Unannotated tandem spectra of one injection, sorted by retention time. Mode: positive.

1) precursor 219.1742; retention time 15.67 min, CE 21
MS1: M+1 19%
219.1743 = 100%; 177.0911 = 3%; 49.9134 = 3%; 110.8638 = 2%; 123.9294 = 2%; 198.8881 = 2%; 136.8558 = 2%

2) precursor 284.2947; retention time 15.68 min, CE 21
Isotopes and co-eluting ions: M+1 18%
284.2946 = 100%; 88.0755 = 1%

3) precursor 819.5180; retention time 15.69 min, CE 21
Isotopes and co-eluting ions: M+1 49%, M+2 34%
420.9919 = 100%; 715.0211 = 83%; 86.8905 = 79%; 332.7897 = 77%; 155.0419 = 74%; 99.9963 = 72%; 116.0486 = 71%; 276.9357 = 70%; 468.6624 = 70%

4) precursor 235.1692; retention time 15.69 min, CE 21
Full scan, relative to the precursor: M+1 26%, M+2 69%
235.1692 = 100%; 179.1067 = 2%

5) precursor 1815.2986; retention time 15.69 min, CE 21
472.4253 = 100%; 601.3532 = 98%; 672.2376 = 97%; 693.6330 = 95%; 1801.6873 = 92%; 1036.1598 = 85%; 215.4945 = 80%; 170.3457 = 76%

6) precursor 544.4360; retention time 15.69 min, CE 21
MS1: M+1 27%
227.0832 = 100%; 180.1682 = 60%; 158.9638 = 55%; 249.7825 = 54%; 255.1119 = 52%; 284.7706 = 52%; 193.8985 = 51%; 135.0233 = 51%; 167.9933 = 50%; 112.9652 = 49%

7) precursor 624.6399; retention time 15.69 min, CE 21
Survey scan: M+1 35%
88.1120 = 100%; 513.2548 = 27%; 566.5716 = 22%; 569.3195 = 21%; 194.7843 = 21%; 438.4268 = 20%; 180.0573 = 18%; 98.9711 = 17%; 114.0018 = 16%

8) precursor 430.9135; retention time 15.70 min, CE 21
158.9640 = 100%; 430.9152 = 16%; 64.9775 = 10%; 60.0809 = 10%; 98.9843 = 7%; 208.9533 = 5%; 361.0284 = 4%; 88.8853 = 4%; 311.2950 = 4%; 293.3107 = 4%; 312.0893 = 4%; 175.8721 = 3%; 272.1963 = 3%; 52.9800 = 3%; 239.7663 = 3%

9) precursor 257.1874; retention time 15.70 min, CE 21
257.1875 = 100%; 195.0127 = 3%; 196.0060 = 1%; 228.1975 = 1%

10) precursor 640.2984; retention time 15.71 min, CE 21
102.1277 = 100%; 566.5734 = 18%; 324.1974 = 16%; 245.8372 = 15%

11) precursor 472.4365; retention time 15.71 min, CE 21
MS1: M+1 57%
102.1275 = 100%; 205.8402 = 49%; 400.3170 = 49%; 84.0850 = 48%; 61.0495 = 45%; 302.3250 = 44%; 196.1170 = 41%; 100.0288 = 40%; 273.8794 = 40%

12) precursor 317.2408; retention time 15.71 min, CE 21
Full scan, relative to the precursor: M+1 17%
102.1277 = 100%; 151.9585 = 59%; 238.2760 = 58%; 201.1635 = 53%; 277.1956 = 51%

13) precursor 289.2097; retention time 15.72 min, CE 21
88.1121 = 100%; 96.9734 = 13%; 278.8885 = 12%; 161.8370 = 11%; 54.9558 = 10%; 58.9982 = 10%; 221.8930 = 10%

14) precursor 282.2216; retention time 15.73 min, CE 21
282.2217 = 100%; 104.3675 = 4%; 200.3612 = 4%; 92.9191 = 4%; 163.7050 = 4%; 54.4789 = 4%; 89.6719 = 4%; 105.1574 = 4%; 97.8332 = 4%; 51.8533 = 4%

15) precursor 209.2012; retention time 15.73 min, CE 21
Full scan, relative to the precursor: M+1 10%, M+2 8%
209.2010 = 100%; 149.0233 = 4%

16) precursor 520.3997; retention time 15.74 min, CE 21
132.1692 = 100%; 102.1282 = 95%; 416.8926 = 94%; 98.9901 = 92%; 97.8627 = 86%

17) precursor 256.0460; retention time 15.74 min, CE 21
256.0461 = 100%; 194.0091 = 54%; 125.1070 = 10%

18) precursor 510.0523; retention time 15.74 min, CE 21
88.0378 = 100%; 190.8420 = 98%; 464.0626 = 96%; 88.0845 = 94%; 484.1290 = 92%; 104.9531 = 88%; 195.1035 = 86%; 248.8872 = 86%

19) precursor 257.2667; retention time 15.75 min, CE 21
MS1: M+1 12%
257.2667 = 100%; 195.0125 = 3%; 202.0897 = 1%; 196.0051 = 1%; 125.1069 = 1%; 52.0520 = 1%; 86.0529 = 1%

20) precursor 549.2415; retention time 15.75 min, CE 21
413.2664 = 100%; 273.0954 = 78%; 108.8539 = 75%; 86.8813 = 73%; 186.9648 = 71%

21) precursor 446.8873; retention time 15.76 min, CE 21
174.9380 = 100%; 149.0234 = 70%; 85.1013 = 35%; 183.0859 = 33%; 50.9476 = 31%; 240.2208 = 30%; 174.8044 = 29%; 329.0526 = 28%; 339.7417 = 27%

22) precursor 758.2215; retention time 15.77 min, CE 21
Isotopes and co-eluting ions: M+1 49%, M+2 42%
758.2213 = 100%; 299.0616 = 27%; 359.0295 = 16%; 281.0511 = 14%; 415.0367 = 14%; 355.0697 = 12%; 429.0876 = 12%; 503.1061 = 9%; 221.0844 = 7%; 225.0429 = 7%; 341.0175 = 6%; 149.0447 = 5%; 239.0951 = 4%; 167.0555 = 4%; 701.4203 = 3%; 344.9751 = 3%; 492.9831 = 3%; 699.1424 = 3%; 436.9800 = 3%; 389.7343 = 3%; 221.0046 = 3%; 184.0737 = 3%; 609.0367 = 3%; 232.2219 = 3%; 249.1279 = 3%; 461.3417 = 2%

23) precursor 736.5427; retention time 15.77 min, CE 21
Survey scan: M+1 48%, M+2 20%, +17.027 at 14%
736.5428 = 100%; 663.4537 = 14%; 607.3925 = 12%; 551.3278 = 11%; 495.2636 = 5%; 121.8959 = 4%; 381.0460 = 3%; 91.9341 = 3%; 302.0033 = 3%; 412.3616 = 3%; 121.0399 = 3%

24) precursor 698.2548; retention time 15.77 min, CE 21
698.2519 = 100%; 239.0952 = 52%; 295.1024 = 40%; 102.1278 = 33%; 149.0450 = 26%; 369.1217 = 25%; 552.5374 = 24%; 221.0853 = 22%; 631.5225 = 21%; 694.0951 = 19%; 618.9681 = 19%; 263.3028 = 17%

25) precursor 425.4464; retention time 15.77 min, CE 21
158.9643 = 100%; 417.4431 = 81%; 103.0606 = 75%; 408.9839 = 72%; 55.9777 = 68%

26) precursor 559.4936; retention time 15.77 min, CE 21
517.4464 = 100%; 457.3891 = 78%; 246.2449 = 61%; 64.9775 = 60%; 67.0674 = 53%; 210.1670 = 53%

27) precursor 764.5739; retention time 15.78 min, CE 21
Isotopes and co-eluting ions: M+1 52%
102.1276 = 100%; 764.5737 = 35%

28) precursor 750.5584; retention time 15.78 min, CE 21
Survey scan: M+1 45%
88.1120 = 100%; 750.5579 = 52%

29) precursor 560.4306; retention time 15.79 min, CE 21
158.9639 = 100%; 64.9774 = 75%; 342.4177 = 47%; 183.1918 = 46%; 199.2114 = 45%; 70.9475 = 44%

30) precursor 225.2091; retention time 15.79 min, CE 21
102.1277 = 100%; 100.1121 = 69%; 88.1119 = 10%; 143.1179 = 8%

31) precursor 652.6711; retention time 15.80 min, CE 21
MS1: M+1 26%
88.1121 = 100%; 652.6712 = 61%; 565.5652 = 16%; 107.9669 = 11%; 168.8721 = 11%; 398.4340 = 10%; 108.0990 = 10%; 76.9679 = 10%; 327.3371 = 10%; 394.1978 = 10%; 296.8820 = 9%; 84.0212 = 9%; 111.1188 = 9%; 529.1554 = 9%; 322.3033 = 9%; 277.2819 = 9%; 339.3779 = 9%; 406.2283 = 9%; 517.0194 = 8%

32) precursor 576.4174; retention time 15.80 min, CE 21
88.1122 = 100%; 102.1278 = 85%; 576.4193 = 49%; 337.4405 = 16%; 307.4537 = 16%

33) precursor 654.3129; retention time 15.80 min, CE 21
88.1120 = 100%; 484.1211 = 17%; 97.0943 = 15%

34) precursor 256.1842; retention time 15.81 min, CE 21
256.1839 = 100%; 194.0092 = 5%; 125.1072 = 1%

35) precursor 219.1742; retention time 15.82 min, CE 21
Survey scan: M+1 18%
219.1742 = 100%; 121.1207 = 2%; 58.9886 = 2%

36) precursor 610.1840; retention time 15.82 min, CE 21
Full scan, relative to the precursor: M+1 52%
610.1838 = 100%; 355.0704 = 75%; 537.5337 = 19%; 239.0945 = 17%; 299.0617 = 12%; 160.9492 = 10%; 418.2081 = 10%; 281.2946 = 9%; 111.0024 = 8%

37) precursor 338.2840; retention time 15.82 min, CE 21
338.2864 = 100%; 256.2634 = 81%; 321.3152 = 14%; 303.3042 = 12%

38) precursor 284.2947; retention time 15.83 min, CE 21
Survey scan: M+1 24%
284.2947 = 100%; 284.0563 = 1%

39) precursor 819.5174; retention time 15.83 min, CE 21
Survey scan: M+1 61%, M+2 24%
199.1937 = 100%; 156.1747 = 98%; 719.1559 = 97%; 185.1914 = 96%; 309.0266 = 95%; 478.5823 = 94%; 146.9044 = 94%; 672.5623 = 90%; 617.7316 = 88%

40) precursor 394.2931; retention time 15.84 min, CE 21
209.1172 = 100%; 150.0267 = 78%; 394.2982 = 50%; 151.0280 = 43%; 101.9672 = 38%; 53.0047 = 36%; 300.7216 = 35%; 125.1305 = 35%; 74.9561 = 34%; 141.8998 = 31%

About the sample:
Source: Homo sapiens; human cytomegalovirus
Instrument: Thermo Orbitrap Exploris 240
This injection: treatment: HCMV infection with vehicle (water); time: 72 hours post infection; strain: primary human foreskin fibroblasts (HFF); material: cultured primary fibroblast cells; method: positive mode, reversed phase C18; dna synthesis inhibtor: H20 Time
Study: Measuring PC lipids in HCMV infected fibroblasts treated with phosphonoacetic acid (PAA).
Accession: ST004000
